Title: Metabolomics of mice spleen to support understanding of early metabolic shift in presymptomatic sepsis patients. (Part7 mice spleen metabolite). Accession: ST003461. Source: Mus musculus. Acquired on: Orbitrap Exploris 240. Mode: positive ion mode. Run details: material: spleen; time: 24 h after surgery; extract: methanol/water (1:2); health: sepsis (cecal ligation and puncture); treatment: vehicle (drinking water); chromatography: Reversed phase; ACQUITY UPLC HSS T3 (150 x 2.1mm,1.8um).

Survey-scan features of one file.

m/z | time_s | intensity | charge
377.185 | 395 | 6.8e5 | -
619.939 | 395 | 6.7e5 | -
130.086 | 395 | 6.4e5 | -
727.924 | 395 | 6.4e5 | -
619.742 | 395 | 5.5e5 | -
774.170 | 395 | 5.0e5 | 2
582.379 | 395 | 4.9e5 | -
327.137 | 395 | 4.2e5 | -
469.602 | 396 | 2.4e6 | 3
458.309 | 396 | 9.3e5 | -
658.816 | 396 | 9.0e5 | -
302.207 | 396 | 7.5e5 | -
738.400 | 396 | 6.9e5 | -
489.274 | 396 | 6.8e5 | -
738.149 | 396 | 6.6e5 | 2
310.174 | 396 | 3.0e5 | -
500.765 | 396 | 2.4e5 | -
296.158 | 397 | 2.0e6 | -
440.190 | 397 | 2.0e6 | -
256.166 | 397 | 1.8e6 | -
257.150 | 397 | 1.7e6 | -
466.614 | 397 | 1.7e6 | 3
415.219 | 397 | 1.6e6 | -
644.909 | 397 | 1.3e6 | 2
626.822 | 397 | 1.2e6 | 2
336.192 | 397 | 1.1e6 | -
655.396 | 397 | 1.0e6 | 3
430.275 | 397 | 9.6e5 | 3
650.706 | 397 | 8.7e5 | 3
331.989 | 397 | 7.6e5 | 3
288.192 | 397 | 5.8e5 | -
630.805 | 397 | 5.4e5 | -
358.174 | 397 | 5.4e5 | -
490.287 | 397 | 5.0e5 | -
384.190 | 397 | 4.2e5 | -
437.201 | 397 | 4.2e5 | -
418.551 | 397 | 3.8e5 | -
187.108 | 397 | 3.4e5 | -
497.479 | 397 | 3.2e5 | -
593.339 | 397 | 2.4e5 | -
68.925 | 397 | 2.3e5 | -
316.223 | 397 | 2.5e6 | -
642.351 | 397 | 1.3e6 | -
642.100 | 397 | 9.9e5 | 2
338.205 | 397 | 9.4e5 | -
495.767 | 397 | 6.8e5 | -
368.161 | 397 | 6.7e5 | -
510.783 | 397 | 5.5e5 | 2
855.798 | 397 | 4.8e5 | 3
405.215 | 397 | 4.1e5 | -
68.869 | 397 | 3.5e5 | -
646.773 | 397 | 3.5e5 | -
774.445 | 398 | 8.6e5 | -
774.587 | 398 | 8.2e5 | -
774.730 | 398 | 7.4e5 | -
399.260 | 398 | 6.4e5 | -
774.301 | 398 | 6.4e5 | -
557.329 | 398 | 5.2e5 | 1
187.096 | 398 | 3.9e5 | -
679.392 | 398 | 3.3e5 | -
173.128 | 398 | 3.3e5 | -
911.679 | 398 | 3.1e5 | 3
407.229 | 398 | 2.7e5 | -
421.243 | 398 | 2.5e5 | -
169.086 | 398 | 2.3e5 | -
687.885 | 399 | 1.6e6 | 2
687.635 | 399 | 1.1e6 | 2
392.218 | 399 | 9.1e5 | 1
397.748 | 399 | 8.1e5 | 2
776.447 | 399 | 7.5e5 | -
447.227 | 399 | 7.1e5 | 3
776.302 | 399 | 6.9e5 | -
903.349 | 399 | 6.7e5 | 3
776.589 | 399 | 6.1e5 | -
774.873 | 399 | 6.1e5 | -
776.733 | 399 | 5.9e5 | -
905.686 | 399 | 5.8e5 | -
781.729 | 399 | 5.7e5 | -
791.739 | 399 | 5.5e5 | -
791.882 | 399 | 4.8e5 | -
783.590 | 399 | 4.8e5 | -
926.030 | 399 | 4.4e5 | -
906.019 | 399 | 4.3e5 | -
903.183 | 399 | 4.3e5 | 3
792.025 | 399 | 4.2e5 | -
677.765 | 399 | 4.2e5 | -
754.008 | 399 | 4.2e5 | -
923.695 | 399 | 4.0e5 | -
781.448 | 399 | 3.9e5 | -
776.875 | 399 | 3.7e5 | -
781.586 | 399 | 3.5e5 | -
914.020 | 399 | 3.3e5 | -
679.643 | 399 | 3.3e5 | -
781.871 | 399 | 3.2e5 | -
681.329 | 399 | 3.1e5 | -
731.757 | 399 | 3.1e5 | 3
926.195 | 399 | 3.0e5 | -
916.509 | 399 | 2.9e5 | 3
923.529 | 399 | 2.9e5 | 3
783.875 | 399 | 2.6e5 | -
674.321 | 399 | 2.2e6 | 2
73.704 | 399 | 1.6e6 | -
642.373 | 399 | 1.4e6 | 2
690.289 | 399 | 1.3e6 | 2
73.760 | 399 | 1.1e6 | -
277.118 | 399 | 8.2e5 | -
793.884 | 399 | 7.3e5 | -
668.874 | 399 | 6.1e5 | 2
753.864 | 399 | 4.7e5 | -
701.281 | 399 | 4.7e5 | 2
911.849 | 399 | 4.6e5 | -
783.732 | 399 | 4.3e5 | -
521.782 | 399 | 4.1e5 | -
793.740 | 399 | 3.9e5 | -
676.389 | 399 | 3.7e5 | -
679.766 | 399 | 3.4e5 | -
679.517 | 399 | 3.1e5 | -
754.150 | 399 | 3.0e5 | -
350.206 | 399 | 3.0e5 | -
466.290 | 399 | 2.3e5 | -
213.160 | 400 | 2.3e6 | -
604.984 | 400 | 2.1e6 | 3
631.845 | 400 | 1.7e6 | -
631.594 | 400 | 1.5e6 | 2
430.302 | 400 | 1.4e6 | -
486.292 | 400 | 1.2e6 | -
841.790 | 400 | 9.2e5 | 3
171.113 | 400 | 7.7e5 | -
632.346 | 400 | 6.2e5 | -
73.815 | 400 | 4.4e5 | -
689.787 | 400 | 4.2e5 | -
698.849 | 400 | 4.1e5 | 2
362.210 | 400 | 3.3e5 | -
771.159 | 400 | 3.1e5 | -
685.312 | 400 | 2.9e5 | -
350.253 | 400 | 2.9e5 | -
709.392 | 400 | 2.9e5 | -
726.385 | 400 | 2.7e5 | -
887.839 | 400 | 2.5e5 | -
73.703 | 400 | 2.4e5 | -
682.304 | 400 | 2.3e5 | 2
375.202 | 401 | 1.6e6 | 1
290.150 | 401 | 1.6e6 | -
566.275 | 401 | 1.1e6 | 2
240.096 | 401 | 1.1e6 | -
560.845 | 401 | 7.8e5 | 2
382.245 | 401 | 7.7e5 | -
585.320 | 401 | 4.2e5 | -
510.328 | 401 | 3.3e5 | -
879.340 | 401 | 2.9e5 | 3
718.615 | 401 | 2.0e6 | -
813.678 | 401 | 1.6e6 | 1
956.816 | 401 | 1.6e6 | 3
918.473 | 401 | 1.6e6 | 3
590.968 | 401 | 9.7e5 | 3
267.168 | 401 | 8.7e5 | -
720.145 | 401 | 8.1e5 | 2
602.832 | 401 | 7.0e5 | 2
719.895 | 401 | 6.0e5 | 2
651.346 | 401 | 4.5e5 | -
651.144 | 401 | 3.6e5 | -
466.271 | 401 | 3.3e5 | -
613.004 | 401 | 3.1e5 | -
241.094 | 402 | 2.1e6 | -
267.134 | 402 | 1.7e6 | -
433.301 | 402 | 1.6e6 | -
160.075 | 402 | 1.5e6 | -
185.128 | 402 | 1.1e6 | -
157.133 | 402 | 1.0e6 | -
710.905 | 402 | 8.6e5 | 2
711.925 | 402 | 7.1e5 | 2
609.656 | 402 | 6.1e5 | 3
255.110 | 402 | 4.3e5 | -
480.251 | 403 | 2.3e6 | 2
336.137 | 403 | 9.8e5 | -
749.409 | 403 | 7.3e5 | -
749.159 | 403 | 7.2e5 | 2
332.218 | 403 | 6.5e5 | -
789.412 | 403 | 5.2e5 | -
366.202 | 403 | 5.1e5 | -
412.209 | 403 | 4.8e5 | -
554.811 | 403 | 4.1e5 | 2
267.180 | 403 | 3.9e5 | -
397.184 | 403 | 3.8e5 | -
338.205 | 403 | 3.4e5 | -
748.905 | 403 | 3.2e5 | -
606.372 | 403 | 2.8e5 | -
884.804 | 403 | 2.3e5 | 3
275.160 | 403 | 2.1e6 | -
520.333 | 403 | 2.1e6 | 1
664.105 | 403 | 8.6e5 | -
419.209 | 403 | 7.5e5 | -
527.314 | 403 | 4.2e5 | -
167.107 | 403 | 3.5e5 | -
73.065 | 403 | 3.3e5 | -
800.176 | 403 | 3.2e5 | -
628.663 | 403 | 3.2e5 | -
664.606 | 403 | 2.9e5 | -
582.786 | 404 | 2.1e6 | 2
378.202 | 404 | 2.0e6 | 1
237.123 | 404 | 1.4e6 | -
259.105 | 404 | 8.2e5 | -
309.181 | 404 | 7.0e5 | 1
275.113 | 404 | 6.9e5 | 1
817.434 | 404 | 6.8e5 | 2
357.214 | 404 | 6.6e5 | 2
186.149 | 404 | 5.3e5 | -
240.181 | 404 | 4.7e5 | -
799.927 | 404 | 4.7e5 | -
654.349 | 404 | 4.5e5 | -
817.183 | 404 | 4.5e5 | 2
453.282 | 404 | 4.2e5 | -
713.422 | 404 | 4.1e5 | 1
654.149 | 404 | 3.9e5 | -
229.154 | 404 | 3.0e5 | -
578.338 | 404 | 3.0e5 | -
799.424 | 404 | 2.8e5 | -
223.154 | 404 | 2.7e5 | -
786.347 | 404 | 2.5e5 | 3
318.181 | 405 | 1.7e6 | -
407.265 | 405 | 1.5e6 | 1
649.380 | 405 | 1.2e6 | 2
400.184 | 405 | 7.3e5 | -
492.318 | 405 | 6.3e5 | -
306.191 | 405 | 3.6e5 | -
473.279 | 405 | 3.0e5 | -
243.170 | 405 | 2.1e6 | 1
490.246 | 405 | 1.6e6 | 2
283.126 | 405 | 7.5e5 | -
132.102 | 405 | 5.7e5 | -
340.260 | 405 | 5.3e5 | -
206.154 | 405 | 4.3e5 | -
302.149 | 405 | 3.6e5 | -
123.117 | 405 | 3.0e5 | -
654.834 | 405 | 2.9e5 | 2
781.420 | 405 | 2.8e5 | -
164.074 | 405 | 2.8e5 | -
435.272 | 405 | 2.7e5 | -
245.149 | 405 | 2.6e5 | -
201.123 | 405 | 2.6e5 | -
251.139 | 406 | 2.3e6 | 1
490.290 | 406 | 1.5e6 | 2
331.650 | 406 | 8.9e5 | 2
273.121 | 406 | 7.0e5 | -
206.085 | 406 | 4.1e5 | -
662.294 | 406 | 3.9e5 | -
158.081 | 406 | 2.9e5 | -
416.230 | 406 | 2.6e5 | -
460.275 | 406 | 2.3e5 | -
528.790 | 407 | 1.2e6 | 2
180.102 | 407 | 8.1e5 | -
291.134 | 407 | 7.6e5 | -
309.144 | 407 | 7.2e5 | -
193.143 | 407 | 7.0e5 | -
362.208 | 407 | 4.8e5 | -
580.825 | 407 | 4.6e5 | -
315.105 | 407 | 4.0e5 | -
310.149 | 407 | 3.7e5 | -
233.102 | 407 | 3.3e5 | -
117.091 | 407 | 3.0e5 | -
425.276 | 407 | 2.6e5 | -
605.406 | 407 | 2.0e6 | 2
564.359 | 407 | 1.4e6 | 1
355.138 | 407 | 1.2e6 | -
333.156 | 407 | 1.1e6 | -
444.277 | 407 | 5.6e5 | -
413.276 | 407 | 5.5e5 | -
403.940 | 407 | 5.5e5 | 3
489.790 | 407 | 4.1e5 | -
707.421 | 407 | 3.8e5 | 2
215.125 | 407 | 3.7e5 | -
574.350 | 407 | 3.4e5 | -
435.257 | 407 | 3.0e5 | -
414.740 | 407 | 2.3e5 | -
401.276 | 408 | 1.5e6 | 1
527.753 | 408 | 1.4e6 | 2
347.171 | 408 | 7.7e5 | -
423.258 | 408 | 5.5e5 | -
725.443 | 408 | 3.1e5 | -
299.138 | 409 | 7.6e5 | -
483.964 | 409 | 6.3e5 | 3
387.297 | 409 | 4.8e5 | -
213.160 | 409 | 3.2e5 | -
199.144 | 409 | 2.7e5 | -
295.129 | 409 | 1.1e6 | -
415.303 | 409 | 9.9e5 | -
352.221 | 409 | 9.5e5 | -
679.875 | 409 | 8.3e5 | -
496.313 | 409 | 7.2e5 | -
660.602 | 409 | 6.4e5 | 2
660.350 | 409 | 4.3e5 | 2
817.328 | 409 | 3.5e5 | -
449.790 | 409 | 3.3e5 | -
817.471 | 409 | 2.9e5 | -
683.910 | 409 | 2.8e5 | 2
340.163 | 409 | 2.6e5 | -
772.399 | 409 | 2.4e5 | -
608.385 | 410 | 1.2e6 | -
573.283 | 410 | 8.5e5 | 2
595.641 | 410 | 8.0e5 | 3
612.413 | 410 | 5.9e5 | 2
433.245 | 410 | 5.6e5 | -
350.207 | 410 | 4.7e5 | -
271.108 | 410 | 3.8e5 | -
372.189 | 410 | 3.8e5 | -
455.227 | 410 | 2.5e5 | -
880.132 | 410 | 2.5e5 | 3
210.110 | 411 | 1.9e6 | -
316.223 | 411 | 1.1e6 | -
605.320 | 411 | 9.9e5 | -
905.510 | 411 | 8.6e5 | 2
188.128 | 411 | 7.9e5 | -
639.328 | 411 | 6.6e5 | 2
317.126 | 411 | 4.4e5 | -
332.218 | 411 | 4.1e5 | -
120.081 | 411 | 3.7e5 | -
611.337 | 411 | 3.7e5 | 3
504.302 | 411 | 3.4e5 | -
152.107 | 411 | 3.3e5 | -
202.144 | 411 | 3.0e5 | -
125.096 | 411 | 2.6e5 | -
709.372 | 411 | 1.4e6 | 2
605.120 | 411 | 1.2e6 | -
761.644 | 411 | 9.5e5 | -
604.920 | 411 | 9.2e5 | -
290.150 | 411 | 8.7e5 | -
302.207 | 411 | 6.4e5 | -
945.828 | 411 | 6.0e5 | -
605.521 | 411 | 5.9e5 | -
769.625 | 411 | 5.3e5 | -
761.393 | 411 | 5.1e5 | 2
95.085 | 411 | 4.7e5 | -
379.095 | 411 | 4.2e5 | -
769.376 | 411 | 4.2e5 | 2
762.143 | 411 | 4.0e5 | -
84.045 | 411 | 3.9e5 | -
232.154 | 411 | 3.6e5 | -
605.721 | 411 | 3.5e5 | -
153.091 | 411 | 3.0e5 | -
214.144 | 411 | 3.0e5 | -
141.091 | 411 | 2.6e5 | -
602.259 | 412 | 2.3e6 | 1
709.623 | 412 | 1.8e6 | 2
675.328 | 412 | 1.4e6 | 2
487.259 | 412 | 1.3e6 | 2
500.356 | 412 | 5.7e5 | -
359.229 | 412 | 4.5e5 | -
567.899 | 412 | 4.2e5 | -
692.862 | 412 | 3.7e5 | -
693.114 | 412 | 3.5e5 | -
946.163 | 412 | 2.7e5 | -
623.318 | 412 | 2.5e5 | -
172.133 | 413 | 2.2e6 | 1
342.239 | 413 | 1.3e6 | 1
226.141 | 413 | 1.2e6 | -
155.107 | 413 | 1.1e6 | 1
652.412 | 413 | 8.2e5 | -
194.115 | 413 | 5.6e5 | -
173.117 | 413 | 4.6e5 | -
109.101 | 413 | 4.2e5 | -
326.709 | 413 | 4.0e5 | -
320.161 | 413 | 2.7e5 | -
316.166 | 413 | 2.0e6 | -
773.907 | 413 | 1.7e6 | 2
773.656 | 413 | 1.0e6 | 2
343.165 | 413 | 6.8e5 | -
564.642 | 413 | 4.8e5 | 3
846.460 | 413 | 3.5e5 | 2
831.460 | 413 | 3.0e5 | -
619.528 | 413 | 3.0e5 | -
655.878 | 413 | 2.7e5 | -
267.132 | 414 | 2.0e6 | -
200.128 | 414 | 1.4e6 | -
352.166 | 414 | 9.6e5 | -
364.223 | 414 | 4.6e5 | -
140.107 | 414 | 3.9e5 | -
488.971 | 414 | 3.4e5 | -
547.266 | 415 | 1.3e6 | 1
331.163 | 415 | 1.3e6 | -
564.282 | 415 | 1.2e6 | -
274.137 | 415 | 6.5e5 | -
411.200 | 415 | 4.0e5 | -
389.218 | 415 | 3.9e5 | -
686.883 | 415 | 3.4e5 | 2
492.316 | 415 | 3.3e5 | -
608.681 | 415 | 1.4e6 | 3
553.360 | 415 | 8.6e5 | -
696.438 | 415 | 6.9e5 | -
548.327 | 415 | 5.0e5 | 3
348.723 | 415 | 4.6e5 | -
357.236 | 415 | 3.9e5 | -
360.213 | 415 | 2.8e5 | -
374.229 | 415 | 2.4e5 | -
283.142 | 416 | 1.6e6 | -
72.081 | 416 | 1.3e6 | -
865.835 | 416 | 1.3e6 | -
865.635 | 416 | 1.2e6 | -
825.222 | 416 | 5.3e5 | -
185.165 | 416 | 4.5e5 | -
373.245 | 416 | 3.7e5 | -
